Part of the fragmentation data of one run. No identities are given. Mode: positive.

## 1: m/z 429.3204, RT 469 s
#mass/charge,Height
97.031,359
398.348,645
410.341,1535
411.348,504
429.320,9999

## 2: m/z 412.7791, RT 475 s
#mass/charge,Height
86.097,1193
125.000,998
130.052,755
163.016,2394
184.074,762
319.195,1908
337.204,9999
338.211,1881
339.217,728
341.228,586
355.220,1618
359.245,998

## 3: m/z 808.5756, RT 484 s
#mass/charge,Height
146.984,1363
184.074,9999
185.078,376
603.537,568
625.517,989
626.522,626
749.507,1001
750.522,532
808.582,3161

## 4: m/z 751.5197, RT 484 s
#mass/charge,Height
165.092,342
184.075,424
605.391,644
606.400,355
734.437,363
751.519,9999

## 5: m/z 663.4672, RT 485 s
#mass/charge,Height
89.065,81
133.087,83
184.074,309
622.024,172
663.467,9999

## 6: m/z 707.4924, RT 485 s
#mass/charge,Height
184.074,625
291.236,350
707.493,9999

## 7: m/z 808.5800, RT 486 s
#mass/charge,Height
146.985,2168
184.073,9999
185.072,476
502.329,351
506.354,330
603.536,1005
604.532,421
625.516,1794
626.522,713
650.444,395
749.513,2025
750.508,795
808.582,4096

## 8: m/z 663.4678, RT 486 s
#mass/charge,Height
184.073,468
622.031,349
663.465,9999

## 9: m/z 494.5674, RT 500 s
#mass/charge,Height
184.073,296
251.046,468
307.108,434
363.174,1466
364.175,300
419.235,372
441.215,981
491.301,379
492.304,269
494.567,9999

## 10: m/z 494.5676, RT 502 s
#mass/charge,Height
184.073,323
307.111,1070
363.174,892
441.216,884
494.567,9999

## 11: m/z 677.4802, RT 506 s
#mass/charge,Height
184.076,212
576.509,732
577.516,1075
578.522,212
677.483,9999

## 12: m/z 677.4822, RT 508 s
#mass/charge,Height
155.012,474
231.142,441
313.273,485
350.258,5161
350.762,2206
353.271,2298
359.265,452
576.506,1852
577.520,2162
578.509,768
677.481,9999

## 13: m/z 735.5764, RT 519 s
#mass/charge,Height
184.074,5146
376.279,468
379.283,9999
380.287,2013
381.291,332

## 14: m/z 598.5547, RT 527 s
#mass/charge,Height
200.167,3933
201.168,317
382.362,412
598.553,9999

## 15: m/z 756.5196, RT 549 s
#mass/charge,Height
184.074,9999
185.079,453
597.489,3562
598.492,1579
599.495,392

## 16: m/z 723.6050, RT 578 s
#mass/charge,Height
95.084,335
184.074,1645
239.237,745
313.276,911
551.506,3962
552.508,1240
553.513,279
600.510,339
601.524,293
625.526,328
721.479,293
723.604,9999

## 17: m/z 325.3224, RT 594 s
#mass/charge,Height
284.296,9999
285.299,2174
286.306,499

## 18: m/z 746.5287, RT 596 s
#mass/charge,Height
117.094,1909
157.104,1510
175.135,1535
184.074,1277
186.126,1451
195.005,4160
389.255,2702
447.296,2400
505.342,1271
551.504,1510
563.380,1781
575.505,1432
577.520,9999
578.526,1710
603.537,2954
605.552,4013
621.417,2297
679.457,1774

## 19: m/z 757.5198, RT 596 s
#mass/charge,Height
184.074,9999
185.077,352
601.518,521
757.521,2763

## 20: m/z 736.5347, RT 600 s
#mass/charge,Height
184.074,2389
185.078,129
575.503,84
734.570,211
736.534,9999

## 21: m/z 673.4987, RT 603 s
#mass/charge,Height
313.275,309
335.220,800
337.235,699
391.247,476
393.263,420
575.506,1891
576.504,635
577.517,842
671.486,9999
673.502,8725

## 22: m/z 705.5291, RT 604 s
#mass/charge,Height
184.075,701
223.063,216
229.140,208
355.068,275
367.249,1457
423.273,729
604.542,1703
605.545,324
703.504,372
705.529,9999

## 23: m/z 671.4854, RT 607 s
#mass/charge,Height
95.086,644
137.136,475
155.010,632
239.239,978
263.238,773
313.271,1031
333.200,435
335.223,732
337.276,547
339.293,447
391.243,584
575.504,6069
576.508,1361
577.517,1305
668.417,555
669.442,1485
669.931,568
671.486,9999

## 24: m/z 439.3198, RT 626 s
#mass/charge,Height
173.022,9999
174.025,1348
191.031,504
439.319,1256

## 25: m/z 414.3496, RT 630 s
#mass/charge,Height
81.070,427
105.071,3130
109.103,373
121.096,431
122.098,443
123.080,439
149.133,689
150.069,1896
151.075,9999
152.081,1411
153.056,878
177.092,960
191.110,1739
192.115,542
205.122,390
312.326,480
359.374,394
414.354,2073

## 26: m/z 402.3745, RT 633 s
#mass/charge,Height
132.080,2016
133.084,619
150.092,9999
151.095,1242
402.374,7826

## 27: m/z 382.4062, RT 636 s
#mass/charge,Height
158.154,1187
310.311,942
328.321,2115
382.405,9999

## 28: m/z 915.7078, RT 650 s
#mass/charge,Height
317.208,1101
577.541,243
595.478,414
596.476,284
599.500,258
600.502,333
601.520,264
623.499,223
635.459,884
636.460,223
915.708,9999

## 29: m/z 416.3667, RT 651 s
#mass/charge,Height
123.081,323
150.068,2123
151.076,9999
152.081,1506
177.091,701
191.108,1949
416.365,3354

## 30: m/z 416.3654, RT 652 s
#mass/charge,Height
123.080,340
150.068,2058
151.076,9999
152.081,1531
177.091,581
191.108,1964
416.366,2678

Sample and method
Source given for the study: food metagenome
Instrument: maXis
Preparation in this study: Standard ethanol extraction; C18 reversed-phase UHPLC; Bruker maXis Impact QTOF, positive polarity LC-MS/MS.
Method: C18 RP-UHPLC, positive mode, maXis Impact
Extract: ethanol
Material: peanut
Dataset: GFOP - Food - Plate11 grain nut
Repository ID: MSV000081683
